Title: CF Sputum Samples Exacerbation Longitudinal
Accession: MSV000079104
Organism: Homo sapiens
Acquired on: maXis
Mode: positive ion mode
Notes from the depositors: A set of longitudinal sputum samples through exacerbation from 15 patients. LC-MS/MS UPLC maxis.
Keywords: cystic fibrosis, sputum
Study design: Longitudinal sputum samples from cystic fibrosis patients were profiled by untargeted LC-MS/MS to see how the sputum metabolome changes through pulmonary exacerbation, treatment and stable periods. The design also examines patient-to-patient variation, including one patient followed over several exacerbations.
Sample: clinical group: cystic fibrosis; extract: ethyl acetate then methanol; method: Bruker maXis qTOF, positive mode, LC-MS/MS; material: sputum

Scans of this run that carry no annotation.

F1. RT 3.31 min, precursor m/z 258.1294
115.055   63%; 116.063   50%; 130.066   10%; 133.089   17%; 142.984   9%; 143.060   16%; 151.009   8%; 151.032   33%; 153.034   13%; 154.126   9%
168.060   100%; 169.064   38%; 170.059   47%; 198.921   11%; 200.929   10%; 218.938   12%; 234.947   14%; 236.948   21%

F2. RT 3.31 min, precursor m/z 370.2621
120.082   87%; 129.102   83%; 136.078   55%; 159.096   55%; 166.090   47%; 188.067   52%; 197.164   48%; 199.184   65%; 207.113   49%; 215.135   51%
226.159   100%; 229.159   52%; 243.135   43%; 266.131   44%; 283.184   43%; 319.182   41%; 325.235   43%; 336.884   43%

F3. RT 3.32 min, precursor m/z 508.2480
110.070   35%; 120.081   57%; 129.104   56%; 159.096   28%; 166.062   31%; 166.089   22%; 169.130   23%; 173.128   26%; 183.113   27%; 184.074   26%
185.056   26%; 187.147   25%; 201.126   55%; 202.085   36%; 202.126   23%; 230.079   100%; 374.749   22%; 454.201   21%

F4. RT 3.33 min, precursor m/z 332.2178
102.055   10%; 110.073   21%; 120.082   19%; 129.105   9%; 132.101   11%; 166.064   12%; 173.130   10%; 181.115   11%; 207.126   14%; 209.107   17%
235.122   100%; 236.128   11%; 304.176   16%; 306.158   31%; 307.161   11%; 316.178   8%; 322.190   12%; 330.198   20%

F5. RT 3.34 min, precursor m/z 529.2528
110.072   21%; 118.091   10%; 188.107   12%; 201.125   11%; 229.158   12%; 249.100   10%; 263.142   100%; 264.144   11%; 303.156   16%; 362.163   13%
365.187   10%; 380.204   11%; 384.190   18%; 389.136   11%; 446.719   25%; 498.503   12%; 507.744   10%; 529.252   12%

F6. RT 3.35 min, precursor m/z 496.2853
120.082   57%; 132.103   31%; 173.131   27%; 180.082   27%; 189.091   33%; 197.129   29%; 201.127   26%; 215.142   39%; 217.086   100%; 233.157   27%
243.140   24%; 279.172   39%; 281.191   30%; 286.174   38%; 329.180   31%; 373.125   30%; 436.660   32%; 494.720   26%

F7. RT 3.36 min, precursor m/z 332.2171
120.081   100%; 129.103   34%; 130.065   64%; 132.103   38%; 143.120   29%; 157.137   34%; 162.103   35%; 207.128   37%; 209.102   64%; 229.082   40%
229.158   35%; 235.122   87%; 249.160   34%; 257.113   34%; 284.944   25%; 306.161   37%; 323.103   27%; 328.979   26%

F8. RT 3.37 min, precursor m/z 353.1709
120.083   100%; 136.075   27%; 159.077   28%; 200.144   39%; 223.113   34%; 226.129   41%; 247.100   27%; 249.101   29%; 258.158   28%; 278.132   37%
286.148   36%; 294.905   30%; 303.173   28%; 306.115   35%; 316.138   42%; 326.139   38%; 329.998   29%; 331.108   41%

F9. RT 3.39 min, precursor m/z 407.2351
110.073   35%; 120.082   65%; 128.110   100%; 130.067   18%; 131.051   21%; 136.078   46%; 157.134   50%; 166.057   20%; 166.088   30%; 181.107   20%
185.132   24%; 197.131   24%; 211.115   18%; 236.073   17%; 243.170   35%; 281.090   24%; 313.203   18%; 399.240   19%

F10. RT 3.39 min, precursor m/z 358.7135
116.072   9%; 129.103   7%; 171.116   7%; 173.130   100%; 174.131   9%; 185.106   7%; 194.138   8%; 201.126   6%; 207.978   7%; 212.143   8%
237.135   10%; 254.164   42%; 259.160   6%; 263.143   11%; 332.175   9%; 343.115   7%; 356.219   7%; 357.191   9%

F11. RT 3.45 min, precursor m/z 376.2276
120.081   100%; 142.100   12%; 172.117   20%; 187.102   12%; 202.039   14%; 215.002   13%; 217.139   13%; 222.059   12%; 223.016   13%; 230.063   14%
263.141   52%; 272.903   13%; 275.120   17%; 279.119   12%; 283.036   13%; 294.110   14%; 323.655   14%; 348.073   13%

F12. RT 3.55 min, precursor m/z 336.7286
110.071   52%; 120.082   76%; 130.068   61%; 132.083   58%; 132.106   69%; 143.119   79%; 157.132   61%; 170.063   58%; 188.072   100%; 211.155   70%
231.130   46%; 258.115   71%; 270.132   50%; 285.324   50%; 294.900   53%; 299.228   59%; 303.783   47%; 312.916   56%

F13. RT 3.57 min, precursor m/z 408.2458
120.082   95%; 129.105   97%; 130.066   84%; 166.088   89%; 244.131   95%; 256.143   74%; 265.199   64%; 302.158   63%; 308.110   76%; 314.896   68%
322.839   63%; 326.175   100%; 327.670   63%; 332.864   62%; 334.023   79%; 359.256   77%; 370.882   67%; 402.666   69%

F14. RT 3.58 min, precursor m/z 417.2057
110.071   96%; 120.086   60%; 142.050   51%; 159.093   100%; 159.114   62%; 170.063   51%; 183.153   71%; 229.137   54%; 229.159   78%; 263.140   66%
278.175   50%; 284.201   64%; 309.180   50%; 358.133   54%; 374.884   69%; 384.154   54%; 398.204   62%; 406.172   57%

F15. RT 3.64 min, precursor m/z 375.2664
113.059   22%; 113.076   15%; 115.079   36%; 116.071   14%; 116.108   86%; 158.119   100%; 159.092   16%; 174.152   19%; 175.073   15%; 201.133   15%
247.128   14%; 253.153   15%; 296.717   14%; 311.129   16%; 312.665   15%; 347.132   29%; 352.655   15%; 354.687   14%

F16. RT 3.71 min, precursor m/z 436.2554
120.081   36%; 129.103   100%; 132.100   32%; 146.094   26%; 149.090   22%; 215.144   46%; 226.124   30%; 233.154   23%; 271.151   37%; 299.213   40%
308.788   27%; 311.115   23%; 314.196   23%; 341.138   25%; 358.121   23%; 376.668   24%; 380.262   26%; 386.181   73%

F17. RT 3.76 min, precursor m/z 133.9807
106.964   58%; 115.968   100%; 116.933   75%; 118.969   51%; 120.941   81%; 121.101   55%; 124.974   48%; 128.989   40%; 133.977   71%

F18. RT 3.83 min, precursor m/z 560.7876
130.086   59%; 215.141   65%; 223.113   88%; 230.131   58%; 251.108   93%; 339.127   65%; 352.883   58%; 380.155   99%; 388.896   100%; 457.724   65%
471.407   61%; 480.229   78%; 499.005   99%; 524.581   60%; 544.258   66%; 550.254   95%; 557.838   65%; 559.266   88%

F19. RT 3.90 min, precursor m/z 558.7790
133.095   64%; 143.116   73%; 155.094   58%; 233.155   60%; 234.155   61%; 268.147   73%; 290.155   58%; 360.211   74%; 361.159   62%; 375.189   65%
375.667   58%; 449.784   58%; 467.191   60%; 477.842   59%; 484.219   62%; 494.242   61%; 501.721   62%; 558.773   100%

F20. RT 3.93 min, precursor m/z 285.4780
131.073   40%; 132.083   52%; 133.083   42%; 144.083   31%; 157.100   29%; 162.057   34%; 170.062   100%; 185.911   40%; 205.091   32%; 213.938   30%
232.907   31%; 233.095   35%; 246.119   30%; 252.950   30%; 259.920   31%; 262.932   30%; 263.907   29%; 267.961   32%

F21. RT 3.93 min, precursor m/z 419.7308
120.081   38%; 132.081   48%; 159.094   100%; 166.086   48%; 170.066   46%; 187.098   36%; 273.194   37%; 277.157   36%; 300.876   37%; 316.903   37%
322.174   39%; 337.164   43%; 352.700   38%; 356.182   39%; 361.167   40%; 364.704   37%; 377.161   39%; 414.157   35%

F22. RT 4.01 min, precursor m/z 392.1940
120.082   55%; 149.026   90%; 256.098   72%; 270.108   65%; 293.923   52%; 299.152   43%; 321.164   48%; 321.738   40%; 326.662   71%; 327.191   44%
332.873   40%; 335.652   54%; 336.150   100%; 336.652   71%; 341.123   54%; 343.156   42%; 384.191   44%; 392.190   71%

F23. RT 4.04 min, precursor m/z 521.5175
120.081   100%; 130.065   47%; 159.094   49%; 201.124   68%; 232.139   50%; 272.178   43%; 345.283   43%; 403.054   47%; 410.354   45%; 412.138   42%
424.479   48%; 434.456   56%; 442.492   60%; 460.496   48%; 480.477   62%; 500.990   45%; 511.316   50%; 517.010   47%

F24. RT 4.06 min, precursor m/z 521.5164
168.983   40%; 332.196   40%; 341.653   43%; 396.001   40%; 405.732   45%; 423.738   40%; 424.488   69%; 427.717   48%; 428.833   41%; 442.497   53%
451.496   59%; 453.998   43%; 456.737   68%; 458.201   44%; 462.739   63%; 476.711   40%; 480.977   44%; 498.500   100%

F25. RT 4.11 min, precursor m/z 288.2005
150.921   54%; 155.061   49%; 161.099   56%; 171.085   58%; 184.932   48%; 189.036   48%; 193.138   53%; 198.104   54%; 198.954   76%; 199.122   67%
201.923   58%; 213.135   100%; 215.072   48%; 230.937   70%; 252.953   50%; 253.929   51%; 261.131   52%; 271.212   67%

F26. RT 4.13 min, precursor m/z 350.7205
130.063   32%; 131.121   23%; 188.132   22%; 190.913   21%; 197.125   21%; 201.123   100%; 204.121   46%; 214.156   34%; 225.124   21%; 229.122   67%
242.150   51%; 253.089   21%; 253.942   27%; 297.208   36%; 299.908   22%; 321.246   23%; 337.162   26%; 342.211   27%

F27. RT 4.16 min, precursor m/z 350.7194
201.127   100%; 204.929   57%; 227.073   54%; 229.124   51%; 235.117   54%; 236.906   54%; 240.972   71%; 258.117   52%; 262.867   55%; 271.022   56%
275.899   75%; 292.900   53%; 293.872   54%; 294.944   69%; 296.954   53%; 302.010   58%; 307.935   68%; 349.182   84%

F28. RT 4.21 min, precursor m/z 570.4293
124.081   37%; 136.075   28%; 194.921   29%; 199.182   47%; 212.111   32%; 225.130   38%; 226.117   30%; 227.181   100%; 228.184   28%; 231.171   55%
249.125   29%; 293.360   28%; 352.218   28%; 354.301   38%; 362.704   32%; 396.167   34%; 441.737   33%; 512.756   33%

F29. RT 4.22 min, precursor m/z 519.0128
312.872   27%; 333.187   29%; 358.947   33%; 380.186   29%; 396.825   28%; 411.892   28%; 420.724   33%; 424.474   45%; 424.779   29%; 425.210   30%
442.497   42%; 451.494   100%; 480.496   27%; 489.491   50%; 494.242   31%; 498.489   28%; 498.514   60%; 500.932   28%

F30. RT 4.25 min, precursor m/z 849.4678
166.090   100%; 174.062   66%; 204.084   54%; 228.133   63%; 356.661   72%; 422.252   56%; 425.197   62%; 437.789   73%; 574.305   64%; 575.767   58%
589.771   68%; 620.266   57%; 623.413   65%; 692.829   66%; 745.682   58%; 765.182   75%; 842.935   71%; 849.462   59%
